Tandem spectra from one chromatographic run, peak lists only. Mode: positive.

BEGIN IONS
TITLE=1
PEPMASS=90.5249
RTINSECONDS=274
87.0026 100
77.9972 39
82.9956 14
79.0195 10
END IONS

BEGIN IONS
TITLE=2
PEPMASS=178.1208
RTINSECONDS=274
178.1228 100
158.9979 15
149.0146 12
119.0442 11
150.0178 11
145.9908 11
120.0522 11
131.0789 11
174.9939 11
121.0534 10
98.9728 9
150.9646 8
END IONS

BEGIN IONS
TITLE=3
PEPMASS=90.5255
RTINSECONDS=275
87.0029 100
77.9998 50
79.0164 28
75.0095 10
88.0027 8
74.9342 5
END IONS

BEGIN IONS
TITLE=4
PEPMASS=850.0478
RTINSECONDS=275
807.9958 100
850.0402 57
809.0019 29
675.9759 17
563.9621 14
212.1068 13
245.9328 13
648.1046 13
518.5115 10
543.9537 10
101.1035 10
446.9659 9
661.9681 9
502.1029 9
708.3723 9
749.2231 9
763.3722 9
843.4139 9
END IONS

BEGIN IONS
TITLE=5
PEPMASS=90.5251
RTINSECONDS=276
87.0028 100
77.9974 22
88.0203 12
82.9962 10
79.0188 7
88.0046 6
END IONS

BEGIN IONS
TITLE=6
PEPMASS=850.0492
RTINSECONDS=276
807.9955 100
850.0469 36
809.0164 19
675.9741 12
676.9810 11
826.8170 10
328.9815 9
419.1791 8
645.5353 8
462.0137 8
715.0400 8
311.9555 7
544.2821 7
215.0874 7
276.9692 7
746.2789 7
766.9309 7
592.8649 7
END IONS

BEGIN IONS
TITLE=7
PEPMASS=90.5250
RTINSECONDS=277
87.0037 100
77.9982 34
88.0234 19
79.0172 7
83.1065 5
80.0176 4
END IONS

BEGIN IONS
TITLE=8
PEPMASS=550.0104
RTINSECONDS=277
526.9891 100
115.9583 29
538.4945 27
531.5011 22
532.0451 14
131.9741 14
523.9149 12
332.8110 11
349.0200 11
498.7680 11
516.7350 11
84.0453 11
247.9339 11
375.0135 11
460.7983 10
161.0005 10
519.4974 10
519.9949 10
END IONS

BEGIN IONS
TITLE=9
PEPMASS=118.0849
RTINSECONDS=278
118.0842 100
115.5226 10
END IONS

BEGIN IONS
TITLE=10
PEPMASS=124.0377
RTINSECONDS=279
124.0377 100
113.9614 11
99.9443 4
96.0388 3
83.0195 3
90.9437 3
119.0165 3
84.9576 2
END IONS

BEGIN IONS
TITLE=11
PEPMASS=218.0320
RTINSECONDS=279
98.9753 100
177.0068 60
140.0069 59
158.9765 45
156.9799 42
175.0096 40
176.9547 35
158.0158 29
147.9883 27
110.9888 25
158.9955 24
84.9987 23
134.9931 23
84.9569 22
159.0105 22
173.9788 22
112.8672 20
204.0145 19
END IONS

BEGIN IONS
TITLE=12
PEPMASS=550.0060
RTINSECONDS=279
526.9955 100
531.5055 53
526.4900 20
547.3093 19
379.0867 19
510.5070 19
475.4914 17
333.0251 15
508.4420 15
225.9566 14
506.8064 14
527.5040 14
249.9380 13
166.0279 13
326.8961 13
115.9586 13
242.9231 13
498.9843 13
END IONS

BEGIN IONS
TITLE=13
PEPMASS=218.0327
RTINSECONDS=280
98.9758 100
185.9826 38
116.9845 27
173.9841 25
194.9844 25
159.0100 23
175.9973 23
158.9948 19
169.9829 18
176.9914 17
97.9907 16
181.9889 16
195.0158 16
128.9819 15
END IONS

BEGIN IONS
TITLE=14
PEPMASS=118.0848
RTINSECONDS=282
118.0853 100
115.0569 12
98.9737 9
99.0044 7
89.0069 5
END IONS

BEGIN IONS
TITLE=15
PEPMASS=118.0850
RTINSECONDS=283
118.0857 100
98.9741 13
98.0168 6
115.0577 4
107.1228 3
END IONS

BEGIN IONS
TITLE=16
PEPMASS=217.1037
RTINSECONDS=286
217.1047 100
132.9545 22
133.9572 15
214.0793 15
177.0024 13
116.9850 11
156.0593 11
176.9784 11
189.0181 10
157.1122 9
133.9263 9
130.9987 8
156.9799 8
193.9686 8
135.9925 7
213.0649 7
150.9655 7
192.9650 5
END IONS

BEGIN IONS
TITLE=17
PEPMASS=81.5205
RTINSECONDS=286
79.0174 100
76.5138 83
79.5212 19
77.8299 8
END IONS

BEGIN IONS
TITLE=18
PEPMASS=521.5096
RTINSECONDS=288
498.4939 100
507.4944 56
489.4835 21
499.0003 14
498.9713 9
321.3558 9
518.9987 8
229.9188 8
291.9558 8
456.1391 7
268.1724 7
442.4868 7
280.9793 7
241.9640 6
386.4610 6
498.7213 6
99.9855 6
295.8721 6
END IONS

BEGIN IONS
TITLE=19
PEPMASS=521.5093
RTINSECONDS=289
498.4924 100
507.4977 42
498.9932 25
501.0083 9
489.4823 8
341.9486 8
268.9178 7
424.9691 7
499.1476 7
514.2319 7
249.9111 6
510.5018 6
519.5101 6
232.9166 6
502.5376 6
179.0084 6
409.9528 6
221.0963 6
END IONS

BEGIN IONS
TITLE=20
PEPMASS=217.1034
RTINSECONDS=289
217.1033 100
132.9525 15
158.0110 11
200.2048 11
98.9723 9
194.9784 9
133.9593 8
215.0805 8
199.0380 8
200.9778 7
122.9855 7
192.9782 7
195.0482 6
143.9609 6
130.9960 6
143.9868 6
155.9738 5
193.9656 5
END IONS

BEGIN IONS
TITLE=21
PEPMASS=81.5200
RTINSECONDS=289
79.0179 100
END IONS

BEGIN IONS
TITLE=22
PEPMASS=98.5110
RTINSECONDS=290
87.0019 100
96.0176 38
81.9590 23
END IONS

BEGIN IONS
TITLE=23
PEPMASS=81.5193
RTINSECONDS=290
79.0167 100
76.5159 10
79.5157 5
END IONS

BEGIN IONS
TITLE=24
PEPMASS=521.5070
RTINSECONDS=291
498.4853 100
507.5041 50
395.4820 30
499.4881 22
498.9768 16
321.9370 15
399.4834 15
332.9187 14
442.4697 14
453.9540 14
386.4763 14
507.9889 14
452.9990 14
198.0033 13
497.9847 13
413.4726 13
319.9709 12
373.3074 12
END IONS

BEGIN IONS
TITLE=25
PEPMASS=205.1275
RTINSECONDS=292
205.1307 100
187.1151 26
183.0244 18
178.1169 15
193.0696 11
84.9569 8
101.9447 7
182.0405 7
140.0730 7
127.0913 7
181.9915 7
141.0669 6
176.0392 5
177.9868 5
169.9948 4
176.0722 4
END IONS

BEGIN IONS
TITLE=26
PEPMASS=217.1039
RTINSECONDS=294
217.1031 100
155.9729 15
159.0039 15
191.0299 15
193.0034 13
174.9846 12
177.9731 11
132.9548 10
197.0017 10
157.1028 9
158.0097 9
143.8853 8
134.8893 8
151.9694 8
192.9638 7
152.9753 6
194.9336 6
201.9992 6
END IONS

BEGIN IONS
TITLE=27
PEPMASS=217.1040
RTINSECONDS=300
217.1036 100
198.1461 13
160.0073 12
174.9630 10
177.0142 8
193.9936 8
100.9885 8
133.9567 8
146.0184 8
153.9494 8
166.0191 8
134.9573 7
142.9479 7
182.0410 6
149.0093 6
175.9846 6
158.9928 5
155.9753 5
END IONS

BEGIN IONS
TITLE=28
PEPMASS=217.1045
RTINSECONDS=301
217.1056 100
198.1498 27
98.9734 25
195.0427 16
198.1197 15
176.0478 10
133.9248 9
156.9739 8
165.0074 8
185.9862 8
84.9579 8
147.9543 8
163.1130 8
171.1119 8
155.9715 7
117.0649 6
195.0174 6
135.0054 6
END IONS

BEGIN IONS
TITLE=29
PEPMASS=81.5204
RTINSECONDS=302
79.0172 100
76.5161 13
76.4921 9
79.5178 8
END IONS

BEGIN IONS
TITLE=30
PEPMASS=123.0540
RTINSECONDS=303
123.0537 100
113.9637 23
80.0544 9
96.0456 6
114.9661 6
109.9377 5
99.9465 4
116.9763 4
98.9719 4
END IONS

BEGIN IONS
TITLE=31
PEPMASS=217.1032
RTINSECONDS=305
217.1045 100
140.0007 16
173.9851 16
180.8835 13
119.0007 12
176.0289 11
147.0156 11
174.9805 11
150.9599 10
98.9833 9
181.0845 9
192.9443 9
198.0612 9
176.0602 9
176.9812 9
122.9738 7
158.0349 7
192.9704 6
END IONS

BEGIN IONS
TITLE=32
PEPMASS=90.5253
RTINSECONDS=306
87.0036 100
77.9981 44
88.0035 16
79.0167 15
82.9974 10
86.9773 5
END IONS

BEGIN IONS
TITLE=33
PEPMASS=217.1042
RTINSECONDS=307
217.1064 100
194.9771 21
133.9262 19
193.0231 11
195.0007 11
186.0674 10
98.9705 9
74.9267 7
134.9253 7
139.9659 7
159.1147 7
133.9573 6
174.9612 6
185.0916 6
170.9853 6
146.9814 6
131.9708 5
159.9423 4
END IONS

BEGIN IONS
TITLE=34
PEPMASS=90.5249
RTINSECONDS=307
87.0031 100
88.0246 16
77.9968 14
79.0158 9
88.9992 7
82.9941 6
END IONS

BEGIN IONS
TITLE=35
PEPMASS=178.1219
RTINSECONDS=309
91.0537 100
166.0565 90
137.0657 80
175.9684 80
155.9737 78
140.9542 76
97.9896 71
140.9995 63
159.9454 61
98.9733 56
133.1011 56
136.9311 54
155.0781 54
109.0962 49
118.9370 46
156.0110 41
END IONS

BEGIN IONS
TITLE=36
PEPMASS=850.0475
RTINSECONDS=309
808.0009 100
850.0438 24
675.9796 20
808.9916 12
663.8568 9
175.9866 9
572.8734 8
657.6458 8
700.4434 8
808.0789 8
431.4678 8
583.8406 8
684.4544 7
480.9232 7
834.4282 7
185.9563 7
368.9867 7
767.7471 7
END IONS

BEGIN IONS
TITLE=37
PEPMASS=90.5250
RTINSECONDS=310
87.0029 100
77.9984 29
79.0172 11
89.0174 7
END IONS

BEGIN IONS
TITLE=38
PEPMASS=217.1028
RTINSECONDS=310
217.1020 100
133.9281 17
158.0127 16
215.0266 12
157.0061 12
194.9864 11
142.9548 10
145.9807 9
193.0015 9
166.8696 9
181.0300 9
157.9699 9
173.0786 9
139.9987 8
158.1112 8
167.9720 7
169.1806 5
174.9440 4
END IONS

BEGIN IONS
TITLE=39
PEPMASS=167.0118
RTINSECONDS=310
84.9593 100
125.9845 58
143.9954 42
148.0011 15
144.9855 13
102.9641 9
152.9757 9
80.9476 9
124.0849 9
151.0107 8
104.8525 7
143.1210 7
END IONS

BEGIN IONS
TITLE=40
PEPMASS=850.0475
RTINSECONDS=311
807.9980 100
850.0377 55
808.9960 26
675.9844 11
517.6660 9
563.9755 8
158.0951 8
524.9274 8
291.9474 7
339.9357 7
721.5201 7
726.6331 7
101.0006 7
491.5202 7
248.9184 6
227.0882 6
151.0353 6
466.8182 6
END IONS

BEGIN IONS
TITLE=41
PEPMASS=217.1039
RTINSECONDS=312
217.1039 100
177.0149 17
158.9356 16
98.9718 13
175.9974 13
133.9220 12
134.9933 11
193.9994 11
142.9539 9
164.9478 9
140.9943 8
209.0845 8
130.9680 8
140.0010 8
211.9793 8
128.9861 7
134.9599 7
176.9444 7
END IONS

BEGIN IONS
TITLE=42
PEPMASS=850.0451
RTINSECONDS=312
807.9922 100
850.0499 47
675.9620 15
809.0110 13
247.9330 11
807.8248 10
140.9069 9
666.4078 9
808.9033 8
371.8786 8
441.9751 8
753.6180 8
790.0060 8
312.9387 8
362.6593 8
563.9727 8
256.9623 7
332.9982 7
END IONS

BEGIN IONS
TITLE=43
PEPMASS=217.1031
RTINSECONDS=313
217.1037 100
135.0003 16
116.9820 12
181.1224 10
140.0031 8
164.1011 8
195.0053 8
158.9950 7
139.0053 7
147.0007 7
157.0099 7
192.9814 7
133.9252 6
188.0219 6
150.9309 6
176.9673 6
132.9576 6
206.0300 6
END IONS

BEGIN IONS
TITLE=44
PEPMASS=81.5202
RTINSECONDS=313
79.0171 100
76.5127 20
78.9278 12
END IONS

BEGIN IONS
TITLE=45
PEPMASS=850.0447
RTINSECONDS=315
808.0013 100
850.0531 28
809.0048 23
676.0004 15
810.0172 10
743.1631 9
637.1080 8
791.0916 7
286.9798 7
636.9587 7
431.9491 7
124.0600 6
342.9164 6
86.0934 6
244.0858 6
125.0529 6
502.6143 5
731.5610 5
END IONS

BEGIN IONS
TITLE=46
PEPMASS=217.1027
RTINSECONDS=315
217.1000 100
151.9356 30
140.0045 26
174.9673 21
158.0122 19
80.9470 15
97.9949 14
182.0696 14
194.9803 14
138.9439 13
174.9434 13
177.0012 13
118.9204 12
159.0032 12
198.1491 12
131.9714 11
191.9674 11
199.1933 11
END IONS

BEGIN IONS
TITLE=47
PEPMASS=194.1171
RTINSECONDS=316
194.1140 100
153.9785 20
135.0399 18
99.9868 14
190.0604 13
151.9517 12
170.0039 12
146.9945 11
164.9633 10
169.1543 10
170.9852 10
173.0786 10
128.9820 9
171.9966 9
131.0820 8
174.9617 8
133.0800 7
149.0134 6
END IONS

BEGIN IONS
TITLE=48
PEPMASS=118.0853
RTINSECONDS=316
118.0853 100
80.0062 10
END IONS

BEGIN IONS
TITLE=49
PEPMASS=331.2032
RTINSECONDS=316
262.0993 100
210.1864 83
248.0470 67
321.9602 67
232.0610 60
265.1191 60
114.9494 58
242.1668 58
275.0601 58
314.1777 58
306.9872 54
298.0139 50
270.1053 48
97.0108 46
130.9965 46
192.1652 46
302.0930 46
329.1828 46
END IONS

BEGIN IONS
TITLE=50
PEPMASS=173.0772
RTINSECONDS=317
173.0778 100
149.0026 16
161.0549 13
120.9757 12
150.0158 12
158.0657 12
145.0988 10
84.9562 10
102.0131 10
150.9679 9
137.0707 9
139.0112 8
109.9669 8
149.9364 7
128.0636 6
131.9999 6
END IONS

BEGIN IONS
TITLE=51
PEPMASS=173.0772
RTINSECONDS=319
173.0805 100
130.9696 22
131.9299 21
132.9530 18
140.9534 17
149.9603 16
131.0182 14
168.9136 12
93.9758 11
158.9918 11
161.8564 11
114.9679 10
140.0010 10
140.1062 10
162.0615 9
132.0029 9
132.9346 9
160.9545 9
END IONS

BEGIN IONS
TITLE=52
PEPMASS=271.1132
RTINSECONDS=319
271.1162 100
157.1223 12
85.0634 10
110.0397 10
228.0491 10
210.0185 9
182.9970 9
136.9684 8
144.9950 8
234.0689 7
253.1668 7
135.1078 6
207.0394 5
184.9044 4
END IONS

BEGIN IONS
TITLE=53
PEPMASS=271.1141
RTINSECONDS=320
271.1147 100
268.9891 19
98.9737 17
140.9972 16
145.0155 14
229.0942 12
113.0333 11
204.0182 10
231.9884 10
255.1186 10
194.9644 10
156.9675 9
185.9274 9
117.0684 8
235.1957 7
255.1628 7
257.0356 7
195.0969 6
END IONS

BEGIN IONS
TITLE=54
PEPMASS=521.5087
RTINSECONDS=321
498.4933 100
507.4971 58
510.0014 26
508.5126 15
503.5071 15
510.2248 14
306.8227 13
401.4475 13
435.4089 12
472.9960 12
489.9881 12
365.7925 12
280.0176 11
428.8871 11
486.9066 11
518.1458 11
212.0659 10
222.9576 10
END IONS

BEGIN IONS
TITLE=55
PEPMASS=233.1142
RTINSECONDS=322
233.1129 100
193.0459 10
132.9538 9
176.0217 8
212.9843 8
125.0269 7
223.0793 7
204.1048 7
205.9988 7
180.1274 6
99.0438 6
185.9247 5
151.9315 5
186.9588 5
END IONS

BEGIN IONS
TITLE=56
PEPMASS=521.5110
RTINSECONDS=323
498.4939 100
507.4971 66
498.9991 25
519.0081 23
489.4967 21
510.0208 18
467.2195 17
500.4933 12
508.0009 11
498.4046 11
422.0262 10
296.7801 10
411.9296 10
441.3872 10
491.9869 10
358.9327 9
226.8651 9
305.1273 9
END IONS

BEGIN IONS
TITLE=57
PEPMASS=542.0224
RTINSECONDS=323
498.4923 100
507.5002 47
510.0034 40
498.9905 16
395.4790 12
510.4978 10
464.4868 8
442.4892 8
335.0845 7
186.9639 6
405.0263 6
489.7074 6
515.0277 6
165.9436 6
178.0242 6
433.9391 6
131.0030 6
511.9902 6
END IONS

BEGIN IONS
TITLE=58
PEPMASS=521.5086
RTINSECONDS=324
498.4937 100
507.4963 77
498.9827 22
446.9584 21
356.9013 20
442.4833 17
377.9836 16
516.5041 16
518.9989 16
397.0900 14
154.9835 14
365.9549 13
188.0382 12
279.1115 12
394.0552 12
435.0903 12
480.1621 12
95.0088 12
END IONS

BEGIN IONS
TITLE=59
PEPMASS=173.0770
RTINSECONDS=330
173.0780 100
131.9289 31
117.9335 21
150.0219 20
149.0532 18
119.0126 18
149.9515 17
128.9847 15
121.0083 14
125.9868 14
149.9357 14
167.9479 13
132.9548 12
90.9040 11
99.9818 11
133.0864 11
131.9913 11
155.1049 11
END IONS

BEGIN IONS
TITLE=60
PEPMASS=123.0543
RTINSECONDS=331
123.0539 100
113.9584 10
79.0162 5
99.9450 3
END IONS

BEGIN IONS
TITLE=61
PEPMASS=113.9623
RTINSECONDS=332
113.9625 100
90.9519 13
97.9684 7
END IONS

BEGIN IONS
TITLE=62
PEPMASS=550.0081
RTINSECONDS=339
526.9900 100
526.5016 59
115.9564 34
531.5045 24
453.9476 21
184.9510 20
290.8011 20
365.9954 19
198.9853 19
224.9108 18
276.8582 18
543.9850 18
174.8766 17
229.9196 17
451.9328 17
149.0170 16
155.0054 16
269.1568 16
END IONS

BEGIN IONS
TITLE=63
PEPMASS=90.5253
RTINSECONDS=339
87.0030 100
77.9981 18
79.0188 17
88.0024 11
82.9954 8
END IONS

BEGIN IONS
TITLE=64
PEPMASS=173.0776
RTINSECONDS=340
173.0768 100
131.9281 35
131.9990 22
148.0266 15
90.9026 12
114.9467 11
116.0190 10
130.9920 9
159.9757 9
151.9920 8
161.0651 8
90.9491 7
125.9625 7
149.9564 6
116.9648 5
155.9722 4
END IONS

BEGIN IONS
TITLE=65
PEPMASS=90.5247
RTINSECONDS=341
87.0035 100
79.0166 35
88.0246 26
77.9976 26
75.0089 15
86.9439 9
END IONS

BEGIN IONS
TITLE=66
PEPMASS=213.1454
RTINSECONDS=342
213.1429 100
195.1272 11
190.9845 10
167.0120 9
167.9821 9
170.9886 9
171.0161 9
132.9447 9
188.9718 9
200.9947 7
130.0040 7
172.9547 7
184.0613 7
200.1061 7
153.0461 7
159.0319 7
193.9449 7
173.0515 6
END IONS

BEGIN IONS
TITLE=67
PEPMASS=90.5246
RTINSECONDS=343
87.0030 100
78.0017 25
88.0206 23
88.0066 18
83.9945 11
82.9363 9
79.0173 7
END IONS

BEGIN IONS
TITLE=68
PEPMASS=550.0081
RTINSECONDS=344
526.9930 100
527.5005 53
537.0031 30
115.9569 25
519.0062 23
166.9404 23
321.9277 21
150.9653 18
529.0076 17
531.1317 17
133.9463 16
331.0534 16
475.2143 16
531.5168 16
526.5004 16
226.9832 15
510.5084 15
519.5147 15
END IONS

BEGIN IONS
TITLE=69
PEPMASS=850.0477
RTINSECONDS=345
808.0041 100
850.0387 48
808.9943 22
675.9866 21
452.9428 12
248.9181 12
245.9363 9
327.8885 9
515.9800 9
543.9530 9
563.9600 9
733.6015 9
80.9460 8
431.9522 8
472.6949 8
552.3074 8
412.9011 8
517.9253 8
END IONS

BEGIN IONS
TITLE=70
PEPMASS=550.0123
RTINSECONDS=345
526.9909 100
531.5040 66
526.5017 32
527.4971 30
527.9930 26
527.5571 19
540.5121 18
217.8829 17
503.9925 17
214.9541 17
115.9564 15
424.9693 15
528.6175 14
182.9126 13
283.9831 13
334.8195 13
350.9666 13
372.9727 13
END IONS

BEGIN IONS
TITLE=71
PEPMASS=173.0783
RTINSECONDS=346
173.0783 100
131.9298 31
115.0356 11
104.0074 11
132.0043 11
158.9837 11
126.1216 10
131.9503 10
132.9545 10
150.9877 10
117.0521 9
109.1150 9
136.1181 9
139.0198 9
133.9299 8
122.8531 8
154.9623 8
130.9246 7
END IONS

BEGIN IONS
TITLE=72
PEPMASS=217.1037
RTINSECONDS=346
217.1030 100
133.9276 25
177.0108 17
135.0000 14
125.0877 9
98.9741 9
128.9841 9
139.9989 9
139.1100 8
193.9210 8
133.9545 7
173.9786 7
201.0787 7
193.0059 7
114.9388 6
141.0032 5
END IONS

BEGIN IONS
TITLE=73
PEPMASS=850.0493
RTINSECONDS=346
807.9989 100
809.0076 37
807.9420 18
675.9824 14
711.9530 10
319.9306 10
421.9279 10
826.1652 9
181.0550 8
800.4481 8
240.9611 8
295.0701 8
411.9427 8
242.8768 7
317.9421 7
694.9903 7
791.7092 7
809.9997 7
END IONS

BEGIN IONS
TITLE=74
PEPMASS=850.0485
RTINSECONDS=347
808.0002 100
850.0479 36
675.9834 26
808.9961 26
807.9132 23
761.3029 11
282.9252 11
543.9580 11
460.9899 10
728.8265 10
694.4800 10
349.0285 9
415.9193 9
810.0148 9
500.9353 9
348.9817 8
642.2631 8
706.3659 8
END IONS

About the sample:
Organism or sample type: Mus musculus
MS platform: Bruker impact HD (Q-TOF)
Study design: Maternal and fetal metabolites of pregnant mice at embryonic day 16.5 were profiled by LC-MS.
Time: embryonic day 16.5
Project: Maternal and fetal metabolites GF/SPF E16.5 (mouse)
Repository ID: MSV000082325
